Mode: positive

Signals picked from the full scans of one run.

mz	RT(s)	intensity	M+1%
445.243	151	1.3e4	80
586.823	151	8.9e3	47
391.889	151	7.5e3	-
404.201	151	4.5e3	-
198.939	151	2.3e4	-
188.918	151	1.8e4	-
120.080	151	1.1e4	-
259.989	151	8.9e3	-
77.037	151	7.4e3	-
216.950	151	5.2e3	-
88.024	151	3.5e3	-
273.951	151	8.4e3	-
535.885	152	1.2e4	-
361.201	152	1.2e4	48
784.840	152	8.4e3	-
490.212	152	7.4e3	73
530.557	152	5.9e3	31
393.430	152	5.8e3	-
617.318	152	5.2e3	-
517.909	152	1.4e4	77
402.165	152	1.1e4	41
402.418	152	7.8e3	-
488.285	152	7.1e3	-
450.239	152	6.8e3	-
776.357	152	6.6e3	77
388.680	152	6.6e3	62
388.934	152	6.2e3	-
295.129	152	5.6e3	-
517.770	152	5.0e3	-
803.318	152	4.0e3	89
548.531	152	3.8e3	-
795.325	152	3.7e3	-
521.731	152	3.7e3	-
396.872	152	2.1e4	67
737.844	152	8.0e3	82
473.743	152	4.4e3	-
473.489	152	4.2e3	59
504.674	152	3.4e3	-
588.776	153	1.9e4	41
130.158	153	1.8e4	9
263.141	153	9.1e3	-
594.810	153	5.2e3	-
785.026	153	5.0e3	129
595.304	153	4.1e3	44
623.823	153	3.8e3	80
588.525	153	1.4e4	105
416.221	153	1.0e4	60
784.698	153	7.2e3	-
471.220	153	4.4e3	-
598.014	153	4.4e3	94
560.262	153	4.1e3	76
344.227	153	1.8e4	-
455.751	153	4.1e3	53
374.209	153	3.8e3	-
89.507	153	3.5e3	-
392.181	154	6.0e3	-
481.224	154	5.7e3	56
365.157	154	4.9e3	-
236.073	154	4.7e3	-
424.902	154	5.4e3	72
347.216	154	4.4e3	59
547.755	154	3.9e3	-
255.010	154	3.5e3	-
118.122	154	6.9e3	-
255.944	155	1.5e4	-
417.626	155	4.5e3	-
521.780	155	4.4e3	72
522.032	155	4.3e3	-
386.749	155	9.1e3	49
440.295	155	6.3e3	-
271.174	155	5.4e3	-
559.354	155	2.0e4	28
246.170	155	1.9e4	12
272.936	155	8.4e3	-
581.343	155	4.9e3	-
583.277	156	1.2e4	43
416.895	156	6.5e3	64
584.532	156	5.1e3	-
401.834	156	4.1e3	-
771.240	156	2.3e4	-
578.051	156	9.4e3	-
578.808	156	6.1e3	-
467.628	156	5.1e3	-
627.996	156	5.0e3	-
447.266	156	4.3e3	-
770.403	156	2.4e4	53
924.678	156	2.2e4	-
578.555	156	2.1e4	-
827.919	156	1.9e4	120
924.882	156	1.8e4	-
423.628	156	1.8e4	-
679.072	156	1.7e4	-
661.348	156	1.7e4	-
924.478	156	1.6e4	23
394.852	156	1.5e4	-
529.530	156	1.4e4	-
678.934	156	1.4e4	-
679.358	156	1.4e4	-
925.077	156	1.3e4	-
777.061	156	1.3e4	82
